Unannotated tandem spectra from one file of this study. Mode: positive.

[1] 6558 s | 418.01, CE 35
strong (>30%): 119.81 244.81 279.13 280.43 289.32 291.29 295.22 345.74 359.29 374.10 376.08 377.08 394.97 399.20 400.17 400.86 401.52 406.39 417.93
medium (5-30%): 247.92 263.19 297.25 344.26 346.78 358.24 361.48 372.22 393.90

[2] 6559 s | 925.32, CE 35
strong (>30%): 780.13 812.81 846.62 864.78 905.12 907.91 913.61 914.98
medium (5-30%): 619.50 714.32 715.33 758.80 785.50 789.29 790.76 810.62 814.04 837.37 855.34 857.37 858.99 861.61 862.65 880.34 905.82 907.24 909.83 916.40

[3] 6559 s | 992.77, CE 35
strong (>30%): 879.74 974.53 975.65
medium (5-30%): 415.73 534.77 535.41 573.35 602.65 666.61 741.43 763.33 775.83 780.29 806.57 810.45 815.76 837.50 852.54 853.90 875.51 877.24 878.39 905.17 926.29 947.49 948.66 973.74 977.33

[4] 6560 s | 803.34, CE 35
strong (>30%): 783.64 785.65 786.32 787.59 788.54 789.28 790.24
medium (5-30%): 439.94 482.47 496.57 547.09 560.82 561.49 589.68 590.70 646.60 711.23 714.86 736.39 739.88 741.66 757.28 758.59 759.76 781.74 782.78 784.62 791.06

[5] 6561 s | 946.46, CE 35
strong (>30%): 927.96 929.76 930.95 932.92
medium (5-30%): 714.61 715.57 739.09 742.79 758.38 771.29 779.59 780.61 781.24 785.01 833.88 835.34 836.69 864.83 875.55 876.28 879.65 883.00 883.84 926.15 928.91 931.93 933.88 934.52

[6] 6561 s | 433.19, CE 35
strong (>30%): 323.09 415.24 416.15
medium (5-30%): 193.02 210.97 321.01 351.46 359.94 361.10 361.99 362.81 363.76 367.30 370.30 375.83 376.94 378.81 389.56 405.17 406.67 407.82 409.32 431.47 433.49
weak (<5%): 281.25 300.07 310.90 316.46

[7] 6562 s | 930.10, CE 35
strong (>30%): 565.34 580.05 591.51 658.93 666.39 707.73 729.10 743.98 758.59 773.20 775.09 781.44 785.17 793.76 800.69 812.13 839.89 840.73 844.64 850.69 858.91 860.62 865.01 911.23 911.94 913.34 915.18 922.41

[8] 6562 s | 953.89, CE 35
strong (>30%): 935.51 936.59 938.76
medium (5-30%): 481.38 483.50 664.73 701.55 704.96 758.52 780.18 798.47 801.86 814.32 833.37 838.37 839.22 839.99 840.81 862.96 881.72 888.38 891.28 933.87 937.53 940.63 941.50 944.40 951.33

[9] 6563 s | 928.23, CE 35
strong (>30%): 714.81 758.56 759.60 762.13 780.15 780.91 854.88 859.12 911.63
medium (5-30%): 380.00 590.46 640.03 658.22 658.96 696.84 741.50 762.92 771.38 818.93 837.11 837.93 845.69 846.61 854.22 907.32 912.51 913.42 915.97

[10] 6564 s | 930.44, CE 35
strong (>30%): 629.12 646.19 693.08 697.84 704.07 752.96 779.91 780.52 790.22 794.55 818.99 840.78 843.73 855.56 858.55 860.56 862.92 871.44 885.43 912.41 915.90
medium (5-30%): 404.93 620.04 733.11 737.48 774.80 844.61 852.98

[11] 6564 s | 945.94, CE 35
strong (>30%): 927.51 928.48 929.46 930.46 931.60 932.36 933.31
medium (5-30%): 587.79 601.80 698.66 714.49 717.73 780.94 808.62 836.97 873.07 875.03 876.94 878.60 879.81 880.98 883.09 884.12 885.34 901.52 925.43 926.13 934.18

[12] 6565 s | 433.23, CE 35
strong (>30%): 321.07 323.07 415.41 416.30
medium (5-30%): 208.95 229.30 254.99 309.90 314.44 317.30 324.16 325.21 342.91 344.86 345.92 360.98 362.01 377.20 388.89 390.02 390.89 398.34 414.41 418.26 422.65 423.90 424.99 432.87
